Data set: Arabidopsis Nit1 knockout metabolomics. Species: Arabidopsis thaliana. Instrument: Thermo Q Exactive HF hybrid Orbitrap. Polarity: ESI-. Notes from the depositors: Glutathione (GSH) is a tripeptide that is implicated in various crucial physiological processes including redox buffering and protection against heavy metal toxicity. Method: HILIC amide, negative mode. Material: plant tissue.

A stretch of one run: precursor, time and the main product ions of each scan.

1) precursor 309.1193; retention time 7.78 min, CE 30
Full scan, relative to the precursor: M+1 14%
Peak m/z  Height
59.0125  80.1
71.0125  42.0
85.0281  4.3
89.0232  47.9
95.0129  3.8
101.0232  35.8
113.0233  20.1
119.0338  26.3
133.0134  9.3
143.0338  3.3
174.9695  6.7
309.1195  100.0

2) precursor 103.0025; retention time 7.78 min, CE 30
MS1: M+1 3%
Peak m/z  Height
53.5157  2.2
56.1407  2.3
58.5411  2.2
59.0125  100.0
66.5554  2.2
71.7977  2.4
73.8309  2.2
94.1090  2.2
103.0030  3.4

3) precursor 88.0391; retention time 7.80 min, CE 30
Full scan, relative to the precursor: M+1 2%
Peak m/z  Height
53.0571  0.9
55.9680  1.0
56.9470  1.2
66.0477  1.0
67.9125  1.1
69.8909  1.1
72.0791  1.0
76.1068  1.0
79.0241  1.2
88.0392  100.0

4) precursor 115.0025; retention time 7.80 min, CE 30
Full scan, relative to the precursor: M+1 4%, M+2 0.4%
Peak m/z  Height
71.0126  100.0
115.0028  13.4

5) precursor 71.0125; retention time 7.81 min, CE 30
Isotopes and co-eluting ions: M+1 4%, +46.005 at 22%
Peak m/z  Height
50.1334  8.3
54.7554  8.3
71.0127  100.0

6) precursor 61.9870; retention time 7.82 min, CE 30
Peak m/z  Height
61.9870  100.0

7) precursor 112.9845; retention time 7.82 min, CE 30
Peak m/z  Height
62.7756  67.2
84.0207  65.0
85.0287  100.0
98.1196  70.0

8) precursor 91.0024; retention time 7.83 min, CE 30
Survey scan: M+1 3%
Peak m/z  Height
56.4299  100.0
63.6478  90.4

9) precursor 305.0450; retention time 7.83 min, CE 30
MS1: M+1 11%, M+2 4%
Peak m/z  Height
74.0235  12.3
96.0443  6.0
108.0442  5.9
125.0347  11.4
133.0132  12.3
137.0712  6.2
140.0706  7.0
143.0452  6.0
155.0816  15.2
160.0066  40.8
165.0662  27.3
181.0610  11.3
183.0771  6.9
191.0458  6.5
209.0565  17.1
225.0515  55.4
227.0673  6.4
253.0468  100.0
259.0398  15.7
271.0576  16.5
287.0346  7.9
305.0450  52.5

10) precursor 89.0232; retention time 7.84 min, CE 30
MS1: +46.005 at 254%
Peak m/z  Height
59.0126  13.4
85.4520  6.3
89.0233  100.0

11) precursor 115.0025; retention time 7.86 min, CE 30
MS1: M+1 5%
Peak m/z  Height
71.0126  100.0
115.0023  7.9

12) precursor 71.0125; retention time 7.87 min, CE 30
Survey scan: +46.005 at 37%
Peak m/z  Height
57.7410  9.2
71.0126  100.0

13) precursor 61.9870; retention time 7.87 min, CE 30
Peak m/z  Height
61.9870  100.0

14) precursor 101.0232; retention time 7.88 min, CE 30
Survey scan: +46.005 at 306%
Peak m/z  Height
71.0123  61.5
73.0284  100.0

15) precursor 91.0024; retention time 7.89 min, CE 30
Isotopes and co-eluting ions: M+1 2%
Peak m/z  Height
68.4580  100.0
70.6986  97.6
78.5988  95.9

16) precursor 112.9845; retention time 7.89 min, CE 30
Peak m/z  Height
52.0423  62.8
59.7971  61.3
68.9948  69.6
85.0285  100.0

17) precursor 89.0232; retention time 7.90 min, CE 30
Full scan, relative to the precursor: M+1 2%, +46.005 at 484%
Peak m/z  Height
52.5340  6.5
56.8495  7.0
59.0127  15.0
75.3468  6.6
89.0232  100.0

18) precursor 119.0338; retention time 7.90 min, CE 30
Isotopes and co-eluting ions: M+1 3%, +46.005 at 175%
Peak m/z  Height
71.0127  13.7
73.0282  10.4
91.1205  8.8
119.0337  100.0

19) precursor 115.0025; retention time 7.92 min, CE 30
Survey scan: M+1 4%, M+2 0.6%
Peak m/z  Height
71.0125  100.0
115.0021  10.9

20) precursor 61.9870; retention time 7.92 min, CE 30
Peak m/z  Height
61.9870  100.0

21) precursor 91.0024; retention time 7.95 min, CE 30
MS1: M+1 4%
Peak m/z  Height
70.5170  92.4
80.2203  100.0

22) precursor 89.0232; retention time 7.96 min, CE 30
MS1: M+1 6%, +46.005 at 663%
Peak m/z  Height
53.9756  4.1
59.0126  15.6
60.9919  5.5
71.0125  4.3
89.0232  100.0

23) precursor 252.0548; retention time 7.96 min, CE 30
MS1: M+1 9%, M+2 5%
Peak m/z  Height
57.0333  25.0
58.0285  5.6
59.0125  21.9
63.9611  3.5
64.9689  3.1
83.0126  3.0
98.0599  29.0
100.0393  15.5
101.0233  13.3
108.0113  28.5
126.0915  3.8
128.0709  4.0
142.0500  14.2
150.0221  23.0
152.0713  3.2
160.0607  100.0
188.0920  5.8
190.0533  3.6
192.0328  4.7
234.0442  2.9
252.0548  75.9

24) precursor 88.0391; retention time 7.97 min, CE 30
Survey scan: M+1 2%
Peak m/z  Height
71.0126  0.5
88.0391  100.0

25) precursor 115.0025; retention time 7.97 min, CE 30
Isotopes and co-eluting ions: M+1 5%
Peak m/z  Height
71.0125  100.0
115.0024  12.7

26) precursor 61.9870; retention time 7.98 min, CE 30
Peak m/z  Height
61.9870  100.0

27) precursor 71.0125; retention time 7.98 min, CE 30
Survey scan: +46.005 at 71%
Peak m/z  Height
50.5620  5.3
56.2257  3.2
71.0125  100.0

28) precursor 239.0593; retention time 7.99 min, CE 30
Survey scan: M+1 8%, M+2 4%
Peak m/z  Height
58.9947  100.0
72.9919  3.6
73.0103  3.2
74.9897  36.1
87.0076  14.1
133.0317  2.9
135.9829  2.9
136.9904  36.3
147.0115  7.0
151.0425  27.4
221.0476  5.9
239.0595  58.4

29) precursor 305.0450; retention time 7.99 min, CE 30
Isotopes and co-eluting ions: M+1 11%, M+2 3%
Peak m/z  Height
74.0234  15.2
96.0443  8.5
108.0443  8.5
112.0392  6.8
125.0344  14.4
137.0709  8.7
140.0706  9.0
143.0453  10.9
155.0817  19.3
160.0065  48.9
165.0662  36.0
181.0613  16.7
183.0769  9.7
191.0459  6.4
209.0562  19.8
225.0515  69.4
227.0670  7.2
253.0466  100.0
259.0396  15.8
271.0573  17.1
287.0363  7.8
305.0451  50.9

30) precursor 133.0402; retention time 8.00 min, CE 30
Peak m/z  Height
71.0125  61.0
72.9918  12.5
89.0232  8.0
115.0025  100.0

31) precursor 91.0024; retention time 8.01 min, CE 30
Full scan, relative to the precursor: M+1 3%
Peak m/z  Height
56.8833  76.4
59.0562  81.8
59.6909  78.9
80.2909  100.0

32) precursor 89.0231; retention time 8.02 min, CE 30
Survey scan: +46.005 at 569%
Peak m/z  Height
59.0125  12.5
60.9920  7.4
89.0232  100.0

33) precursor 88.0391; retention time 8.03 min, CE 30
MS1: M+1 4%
Peak m/z  Height
71.0123  0.8
88.0391  100.0

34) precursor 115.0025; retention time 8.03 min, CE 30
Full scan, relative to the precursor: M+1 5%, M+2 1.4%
Peak m/z  Height
58.0579  2.2
71.0125  100.0
73.9016  2.1
115.0018  15.2

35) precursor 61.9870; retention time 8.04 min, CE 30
Peak m/z  Height
61.9870  100.0

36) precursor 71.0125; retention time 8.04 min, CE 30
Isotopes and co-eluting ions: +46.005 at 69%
Peak m/z  Height
50.1015  6.6
60.3675  6.4
71.0125  100.0

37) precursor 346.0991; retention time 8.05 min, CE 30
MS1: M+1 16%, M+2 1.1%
Peak m/z  Height
61.9870  100.0

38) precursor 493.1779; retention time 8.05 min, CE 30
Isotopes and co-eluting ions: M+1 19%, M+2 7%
Peak m/z  Height
57.0333  2.6
59.0126  2.1
85.0282  7.9
87.0075  4.4
121.0282  2.4
129.0182  10.6
159.0292  3.0
209.0663  100.0

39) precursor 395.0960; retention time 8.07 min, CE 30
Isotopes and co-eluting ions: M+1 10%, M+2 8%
Peak m/z  Height
78.9578  48.2
110.9841  100.0

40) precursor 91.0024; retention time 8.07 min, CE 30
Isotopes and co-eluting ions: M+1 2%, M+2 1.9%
Peak m/z  Height
51.0788  97.0
57.3403  100.0
84.1783  91.9

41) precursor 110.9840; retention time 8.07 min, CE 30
Peak m/z  Height
78.9578  100.0
110.9845  3.9

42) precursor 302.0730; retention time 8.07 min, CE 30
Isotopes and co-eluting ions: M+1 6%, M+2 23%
Peak m/z  Height
61.9870  100.0

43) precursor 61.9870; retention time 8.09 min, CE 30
Peak m/z  Height
61.9870  100.0

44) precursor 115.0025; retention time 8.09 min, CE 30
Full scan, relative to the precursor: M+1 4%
Peak m/z  Height
71.0125  100.0
115.0024  13.0

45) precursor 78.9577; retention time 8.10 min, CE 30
Peak m/z  Height
78.9578  100.0

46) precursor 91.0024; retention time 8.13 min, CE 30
Peak m/z  Height
69.2659  95.6
70.6557  99.6
82.9026  100.0

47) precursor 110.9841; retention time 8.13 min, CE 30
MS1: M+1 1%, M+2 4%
Peak m/z  Height
78.9578  100.0
110.9841  4.4

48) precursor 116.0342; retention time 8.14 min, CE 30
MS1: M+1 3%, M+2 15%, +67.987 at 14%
Peak m/z  Height
72.0442  10.8
74.0235  100.0
116.0343  5.8

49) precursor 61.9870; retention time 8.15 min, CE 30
Peak m/z  Height
61.9870  100.0

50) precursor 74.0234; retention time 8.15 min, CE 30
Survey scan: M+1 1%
Peak m/z  Height
74.0234  100.0

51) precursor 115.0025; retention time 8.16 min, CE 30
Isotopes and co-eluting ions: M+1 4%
Peak m/z  Height
71.0125  100.0
115.0024  14.4

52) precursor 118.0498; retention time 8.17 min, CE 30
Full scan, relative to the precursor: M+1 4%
Peak m/z  Height
72.0078  39.4
74.0235  100.0
118.0501  16.3

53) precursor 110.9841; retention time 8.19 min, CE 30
Peak m/z  Height
78.9578  100.0
110.9838  4.4

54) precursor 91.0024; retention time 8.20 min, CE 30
Peak m/z  Height
77.0385  100.0

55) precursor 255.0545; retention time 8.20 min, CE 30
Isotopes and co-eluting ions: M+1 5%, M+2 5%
Peak m/z  Height
87.0075  18.7
89.0054  11.3
101.0054  5.2
120.9954  19.5
131.0160  8.3
133.0497  3.0
149.0269  22.2
167.0376  100.0
255.0545  58.3

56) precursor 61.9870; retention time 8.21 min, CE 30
Peak m/z  Height
61.9870  100.0

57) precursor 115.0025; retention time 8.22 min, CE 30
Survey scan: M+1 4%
Peak m/z  Height
71.0125  100.0
115.0027  8.7

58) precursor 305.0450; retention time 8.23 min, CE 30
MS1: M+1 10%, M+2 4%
Peak m/z  Height
74.0235  14.5
96.0443  7.4
99.0552  6.4
112.0394  6.7
125.0348  12.2
137.0709  7.4
140.0705  7.2
143.0451  8.4
152.0343  6.9
155.0816  18.8
160.0065  43.1
165.0661  29.1
181.0613  10.7
183.0771  8.7
209.0563  20.5
225.0515  61.8
227.0670  8.2
253.0467  100.0
259.0396  15.7
271.0577  20.0
287.0344  7.5
305.0450  52.5

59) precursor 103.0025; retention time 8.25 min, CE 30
Peak m/z  Height
53.9415  2.4
59.0125  100.0
81.9544  2.2
103.0025  2.9

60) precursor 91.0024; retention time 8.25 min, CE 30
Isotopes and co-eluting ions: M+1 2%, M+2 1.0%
Peak m/z  Height
54.7764  94.2
57.2253  96.3
75.3498  100.0
79.4769  96.5
